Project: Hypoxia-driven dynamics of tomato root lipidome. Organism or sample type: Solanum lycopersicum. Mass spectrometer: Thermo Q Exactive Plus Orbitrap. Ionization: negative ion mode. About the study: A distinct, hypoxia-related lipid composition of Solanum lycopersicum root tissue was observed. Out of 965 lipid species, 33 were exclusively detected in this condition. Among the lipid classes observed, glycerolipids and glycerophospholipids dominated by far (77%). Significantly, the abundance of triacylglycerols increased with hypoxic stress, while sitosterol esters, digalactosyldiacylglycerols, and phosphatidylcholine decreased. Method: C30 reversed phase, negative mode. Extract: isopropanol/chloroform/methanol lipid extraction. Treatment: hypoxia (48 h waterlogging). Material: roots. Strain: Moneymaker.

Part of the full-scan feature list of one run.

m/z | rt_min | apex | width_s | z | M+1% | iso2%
144.0267 | 29.15 | 1.3e5 | 62 | - | - | -
196.8783 | 29.15 | 9.3e4 | 136 | - | - | -
252.8771 | 29.15 | 7.0e4 | 126 | - | - | -
294.9505 | 29.17 | 1.6e5 | 101 | - | - | -
146.9649 | 29.17 | 1.3e5 | 154 | - | - | -
257.8191 | 29.17 | 1.3e5 | 92 | - | - | -
255.8223 | 29.17 | 1.1e5 | 99 | - | - | -
286.0271 | 29.17 | 6.4e4 | 66 | - | - | -
290.8659 | 29.20 | 5.1e5 | 463 | - | - | -
287.8663 | 29.20 | 3.3e5 | 453 | - | - | -
292.8680 | 29.20 | 2.2e5 | 342 | - | - | -
255.8762 | 29.20 | 7.8e4 | 112 | - | - | -
138.0185 | 29.23 | 4.1e5 | 79 | - | - | -
160.9174 | 29.23 | 1.2e5 | 219 | - | - | -
284.8672 | 29.25 | 3.1e5 | 489 | - | - | -
809.7763 | 29.28 | 5.4e5 | 6 | 1 | 56 | -
289.8665 | 29.31 | 2.4e5 | 346 | - | - | -
256.8751 | 29.31 | 8.5e4 | 112 | - | - | -
286.8655 | 29.33 | 2.0e5 | 324 | - | - | -
112.9809 | 29.36 | 1.9e5 | 8 | - | - | -
112.9809 | 29.44 | 2.0e5 | 24 | - | - | -
212.8453 | 29.47 | 1.2e5 | 139 | - | - | -
937.8600 | 29.52 | 5.0e5 | 5 | 1 | 71 | -
182.8560 | 29.52 | 1.0e5 | 115 | - | - | -
288.8651 | 29.58 | 3.4e5 | 388 | - | - | -
180.8588 | 29.58 | 2.8e5 | 128 | - | - | -
112.9896 | 29.58 | 8.9e4 | 29 | - | - | -
837.8074 | 29.61 | 5.6e5 | 5 | 1 | 67 | -
112.9802 | 29.61 | 2.1e5 | 62 | - | - | -
182.8607 | 29.61 | 1.2e5 | 131 | - | - | -
196.8540 | 29.61 | 8.3e4 | 162 | - | - | -
259.8158 | 29.66 | 6.2e4 | 102 | - | - | -
206.8503 | 29.69 | 5.5e5 | 138 | - | - | -
174.8601 | 29.69 | 1.8e5 | 141 | - | - | -
213.8467 | 29.69 | 1.3e5 | 91 | - | - | -
180.8551 | 29.69 | 6.0e4 | 89 | - | - | -
439.4158 | 29.71 | 9.1e4 | 115 | - | - | -
937.8601 | 29.74 | 1.3e5 | 8 | - | - | -
214.8511 | 29.79 | 3.6e5 | 151 | - | - | -
214.8460 | 29.79 | 2.8e5 | 136 | - | - | -
209.8494 | 29.82 | 5.7e5 | 133 | - | - | -
210.8485 | 29.82 | 5.6e5 | 149 | - | - | -
965.8911 | 29.82 | 1.4e5 | 5 | - | - | -
211.8458 | 29.82 | 1.2e5 | 71 | - | - | -
467.4472 | 29.82 | 7.9e4 | 134 | - | - | -
145.0495 | 29.85 | 4.4e5 | 29 | - | - | -
112.9456 | 29.85 | 1.4e5 | 23 | - | - | -
208.8483 | 29.88 | 4.3e5 | 155 | - | - | -
176.8583 | 29.88 | 1.3e5 | 133 | - | - | -
509.4940 | 29.88 | 6.3e4 | 104 | - | - | -
151.0390 | 29.88 | 6.2e4 | 433 | - | - | -
178.8583 | 29.90 | 1.9e5 | 126 | - | - | -
865.8388 | 29.93 | 4.1e5 | 6 | 1 | 61 | -
176.9125 | 29.93 | 1.5e5 | 6 | - | - | -
112.9976 | 29.96 | 6.9e4 | 13 | - | - | -
211.8502 | 29.98 | 3.2e5 | 128 | - | - | -
177.8592 | 30.06 | 2.0e5 | 128 | - | - | -
153.8676 | 30.06 | 5.9e4 | 91 | - | - | -
519.1725 | 30.09 | 7.3e4 | 147 | - | - | -
216.8481 | 30.12 | 1.3e5 | 123 | - | - | -
319.8173 | 30.14 | 6.7e4 | 141 | - | - | -
113.0231 | 30.17 | 2.2e5 | 32 | - | - | -
179.8595 | 30.17 | 1.1e5 | 105 | - | - | -
138.0185 | 30.20 | 4.2e5 | 36 | - | - | -
893.8703 | 30.20 | 2.2e5 | 5 | - | - | -
481.4630 | 30.20 | 7.9e4 | 128 | 1 | 41 | -
321.8143 | 30.20 | 6.8e4 | 105 | - | - | -
169.0498 | 30.20 | 6.1e4 | 455 | - | - | -
495.4787 | 30.23 | 6.5e4 | 57 | - | - | -
112.9977 | 30.25 | 7.2e4 | 15 | - | - | -
459.2910 | 30.28 | 6.7e4 | 207 | - | - | -
149.0234 | 30.28 | 6.6e4 | 746 | - | - | -
395.1663 | 30.31 | 1.2e5 | 136 | - | - | -
138.0185 | 30.33 | 3.9e5 | 8 | - | - | -
295.1818 | 30.33 | 8.9e4 | 154 | - | - | -
112.9897 | 30.33 | 8.3e4 | 44 | - | - | -
453.4317 | 30.33 | 7.2e4 | 168 | - | - | -
384.2629 | 30.36 | 3.2e5 | 385 | - | - | -
239.0672 | 30.36 | 1.1e5 | 622 | - | - | -
164.8352 | 30.42 | 7.4e4 | 102 | - | - | -
112.9978 | 30.44 | 9.9e4 | 13 | - | - | -
218.8169 | 30.47 | 2.6e5 | 149 | - | - | -
160.8410 | 30.47 | 2.1e5 | 120 | - | - | -
113.0243 | 30.47 | 1.2e5 | 23 | - | - | -
595.8614 | 30.47 | 7.6e4 | 42 | - | - | -
369.2431 | 30.47 | 6.3e4 | 21 | - | - | -
193.8150 | 30.50 | 3.0e5 | 110 | - | - | -
311.1690 | 30.50 | 7.0e4 | 95 | - | - | -
317.9298 | 30.50 | 6.6e4 | 128 | - | - | -
181.8367 | 30.52 | 4.3e5 | 146 | - | - | -
359.1899 | 30.52 | 2.7e5 | 568 | - | - | -
137.0233 | 30.52 | 2.3e5 | 571 | - | - | -
183.8338 | 30.52 | 1.5e5 | 138 | - | - | -
425.4004 | 30.52 | 6.3e4 | 178 | - | - | -
121.0282 | 30.55 | 3.8e5 | 686 | - | - | -
527.8739 | 30.55 | 2.3e5 | 104 | - | - | -
481.8840 | 30.55 | 8.2e4 | 73 | - | - | -
397.3690 | 30.55 | 6.7e4 | 68 | - | - | -
194.8532 | 30.55 | 6.2e4 | 86 | - | - | -
162.8381 | 30.58 | 2.2e5 | 112 | - | - | -
